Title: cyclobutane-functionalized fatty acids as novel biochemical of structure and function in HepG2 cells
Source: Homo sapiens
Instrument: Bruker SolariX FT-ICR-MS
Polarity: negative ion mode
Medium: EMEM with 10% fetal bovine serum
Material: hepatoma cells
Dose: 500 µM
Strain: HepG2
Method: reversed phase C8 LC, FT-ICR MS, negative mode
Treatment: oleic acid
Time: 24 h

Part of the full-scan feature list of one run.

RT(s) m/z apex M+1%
2945 777.531 1.0e5 -
2945 859.604 9.5e4 -
2948 834.593 7.3e4 -
2956 859.604 8.4e4 -
2958 808.579 1.3e5 -
2958 898.555 9.3e4 -
2959 874.557 1.1e5 -
2961 766.522 1.2e5 -
2965 750.569 1.1e5 -
2970 790.542 1.1e5 -
2983 777.531 1.1e5 -
2985 859.605 1.0e5 -
2988 816.556 1.1e5 -
2989 806.554 1.0e5 -
2990 847.563 7.3e4 -
2992 803.545 1.3e5 -
2994 855.573 9.9e4 -
2997 766.523 7.6e4 -
2998 671.068 1.1e5 -
2999 981.100 1.0e5 -
2999 790.542 9.1e4 -
3007 981.099 9.7e4 -
3014 790.542 9.1e4 -
3015 859.605 1.2e5 -
3016 716.508 1.1e5 -
3018 855.573 1.1e5 -
3020 898.554 8.4e4 -
3022 777.531 1.1e5 -
3032 831.639 1.0e5 -
3032 858.658 9.7e4 -
3037 1455.957 1.3e5 -
3038 834.594 1.1e5 -
3038 750.568 1.1e5 -
3046 718.524 7.9e4 -
3056 896.540 6.6e4 -
3061 766.523 1.3e5 -
3062 817.562 9.7e4 -
3065 714.492 7.6e4 -
3066 870.524 9.3e4 -
3067 1454.950 1.2e5 -
